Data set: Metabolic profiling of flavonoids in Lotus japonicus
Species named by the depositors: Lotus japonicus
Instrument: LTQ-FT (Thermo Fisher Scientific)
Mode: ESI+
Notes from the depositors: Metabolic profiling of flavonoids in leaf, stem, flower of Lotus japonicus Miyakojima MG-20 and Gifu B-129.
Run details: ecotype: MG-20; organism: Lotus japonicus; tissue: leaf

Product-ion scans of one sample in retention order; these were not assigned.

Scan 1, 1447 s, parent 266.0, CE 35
<peaks>
[249.0, 999]
</peaks>

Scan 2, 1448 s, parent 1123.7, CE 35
<peaks>
[863.6, 27];
[864.7, 18];
[898.5, 17];
[899.6, 13];
[948.7, 19];
[994.7, 65];
[995.7, 35];
[1037.7, 30];
[1038.6, 21];
[1061.7, 13];
[1065.6, 999];
[1066.6, 653];
[1067.6, 205];
[1095.6, 31];
[1096.7, 20];
[1105.7, 228];
[1106.7, 166];
[1107.7, 59]
</peaks>

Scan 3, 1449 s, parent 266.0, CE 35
<peaks>
[249.0, 999]
</peaks>

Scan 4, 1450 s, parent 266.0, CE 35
<peaks>
[249.1, 999]
</peaks>

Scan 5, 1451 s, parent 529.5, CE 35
<peaks>
[376.8, 359];
[401.2, 594];
[408.3, 286];
[425.9, 346];
[432.5, 784];
[450.3, 940];
[457.3, 643];
[490.3, 397];
[498.7, 554];
[499.5, 631];
[504.4, 281];
[507.4, 999];
[510.4, 587];
[514.8, 990];
[515.8, 521];
[516.7, 823];
[517.8, 372];
[519.1, 325]
</peaks>

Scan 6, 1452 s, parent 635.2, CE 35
<peaks>
[376.7, 58];
[436.1, 58];
[442.0, 132];
[460.3, 55];
[499.5, 68];
[520.3, 64];
[538.0, 56];
[543.9, 99];
[585.8, 80];
[586.5, 294];
[598.6, 193];
[604.9, 246];
[605.6, 109];
[608.5, 999];
[609.4, 69];
[612.2, 116];
[621.3, 49];
[624.8, 110]
</peaks>

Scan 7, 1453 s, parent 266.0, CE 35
<peaks>
[249.1, 999]
</peaks>

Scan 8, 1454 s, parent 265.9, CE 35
<peaks>
[249.0, 999]
</peaks>

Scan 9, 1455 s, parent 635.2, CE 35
<peaks>
[376.9, 60];
[436.4, 74];
[442.1, 102];
[465.8, 83];
[499.5, 66];
[543.9, 150];
[582.8, 63];
[585.9, 250];
[586.7, 180];
[598.6, 153];
[605.0, 299];
[605.8, 80];
[608.0, 66];
[608.7, 999];
[612.2, 171];
[618.7, 87];
[619.4, 94];
[624.9, 161]
</peaks>

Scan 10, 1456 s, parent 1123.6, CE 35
<peaks>
[863.5, 23];
[864.4, 12];
[898.5, 18];
[948.6, 11];
[994.7, 66];
[995.6, 43];
[996.7, 16];
[1037.6, 22];
[1038.6, 21];
[1061.6, 13];
[1065.6, 999];
[1066.6, 581];
[1067.6, 172];
[1095.8, 29];
[1096.7, 14];
[1105.7, 207];
[1106.6, 152];
[1107.6, 47]
</peaks>

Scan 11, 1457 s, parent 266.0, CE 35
<peaks>
[249.0, 999]
</peaks>

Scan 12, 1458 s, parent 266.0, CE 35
<peaks>
[249.0, 999]
</peaks>

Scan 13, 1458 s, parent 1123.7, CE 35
<peaks>
[863.5, 26];
[864.5, 25];
[898.4, 15];
[911.6, 11];
[948.7, 12];
[994.6, 76];
[995.5, 34];
[1037.6, 28];
[1038.8, 29];
[1061.7, 12];
[1065.6, 999];
[1066.6, 612];
[1067.6, 179];
[1095.7, 37];
[1096.6, 30];
[1105.6, 218];
[1106.7, 145];
[1107.7, 62]
</peaks>

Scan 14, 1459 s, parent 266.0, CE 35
<peaks>
[249.0, 999]
</peaks>

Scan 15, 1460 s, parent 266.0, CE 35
<peaks>
[249.1, 999]
</peaks>

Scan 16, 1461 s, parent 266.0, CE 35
<peaks>
[249.0, 999]
</peaks>

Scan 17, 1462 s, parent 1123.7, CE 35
<peaks>
[863.5, 20];
[864.6, 12];
[898.6, 15];
[948.6, 14];
[994.6, 63];
[995.6, 32];
[1037.6, 32];
[1038.6, 21];
[1061.6, 12];
[1062.7, 12];
[1065.7, 999];
[1066.6, 564];
[1067.7, 183];
[1095.6, 36];
[1096.7, 26];
[1105.7, 218];
[1106.7, 137];
[1107.8, 53]
</peaks>

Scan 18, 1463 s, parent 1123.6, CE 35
<peaks>
[863.4, 30];
[864.5, 14];
[899.5, 18];
[948.5, 13];
[949.6, 13];
[994.7, 75];
[995.6, 41];
[1037.6, 44];
[1038.6, 25];
[1061.6, 13];
[1065.7, 999];
[1066.7, 651];
[1067.7, 179];
[1095.7, 35];
[1096.7, 24];
[1105.8, 225];
[1106.7, 155];
[1107.8, 47]
</peaks>

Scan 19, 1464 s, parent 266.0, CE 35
<peaks>
[249.1, 999]
</peaks>

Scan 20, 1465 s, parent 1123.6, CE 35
<peaks>
[863.4, 20];
[864.5, 11];
[948.6, 16];
[949.7, 15];
[994.5, 62];
[995.6, 41];
[996.6, 17];
[1037.6, 32];
[1038.6, 29];
[1061.9, 16];
[1065.7, 999];
[1066.7, 585];
[1067.8, 189];
[1095.7, 36];
[1096.8, 17];
[1105.7, 227];
[1106.6, 158];
[1107.6, 55]
</peaks>

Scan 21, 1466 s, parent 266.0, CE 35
<peaks>
[249.0, 999]
</peaks>

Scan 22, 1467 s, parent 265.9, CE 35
<peaks>
[238.0, 14];
[249.1, 999]
</peaks>

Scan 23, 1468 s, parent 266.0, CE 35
<peaks>
[249.1, 999]
</peaks>

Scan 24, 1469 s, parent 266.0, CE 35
<peaks>
[249.0, 999]
</peaks>

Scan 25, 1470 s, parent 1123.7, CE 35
<peaks>
[863.5, 28];
[864.5, 15];
[898.4, 15];
[948.6, 17];
[994.6, 62];
[995.7, 57];
[1037.6, 38];
[1038.7, 24];
[1061.7, 16];
[1065.6, 999];
[1066.6, 664];
[1067.6, 184];
[1095.1, 15];
[1095.7, 23];
[1096.6, 21];
[1105.7, 242];
[1106.6, 136];
[1107.6, 51]
</peaks>

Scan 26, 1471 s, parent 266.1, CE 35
<peaks>
[249.1, 999]
</peaks>

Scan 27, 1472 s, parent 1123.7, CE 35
<peaks>
[863.4, 21];
[864.4, 13];
[898.6, 14];
[994.5, 68];
[995.5, 30];
[1037.7, 36];
[1038.7, 22];
[1039.8, 14];
[1061.6, 12];
[1062.6, 14];
[1065.6, 999];
[1066.6, 590];
[1067.6, 214];
[1095.8, 27];
[1096.8, 15];
[1105.7, 221];
[1106.7, 139];
[1107.8, 55]
</peaks>

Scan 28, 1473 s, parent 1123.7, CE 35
<peaks>
[863.4, 28];
[864.6, 17];
[898.5, 18];
[994.6, 69];
[995.7, 42];
[1037.6, 34];
[1038.5, 29];
[1061.6, 12];
[1062.5, 13];
[1065.7, 999];
[1066.7, 558];
[1067.7, 207];
[1095.6, 39];
[1096.7, 26];
[1097.7, 12];
[1105.6, 251];
[1106.7, 131];
[1107.7, 54]
</peaks>

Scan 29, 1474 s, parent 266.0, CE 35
<peaks>
[249.1, 999]
</peaks>

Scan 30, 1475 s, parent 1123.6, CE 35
<peaks>
[863.4, 16];
[864.3, 13];
[948.6, 13];
[994.6, 60];
[995.6, 26];
[996.4, 18];
[1037.7, 36];
[1038.6, 23];
[1061.6, 16];
[1062.8, 12];
[1065.6, 999];
[1066.7, 705];
[1067.8, 213];
[1095.6, 41];
[1096.7, 18];
[1105.7, 253];
[1106.7, 175];
[1107.8, 58]
</peaks>
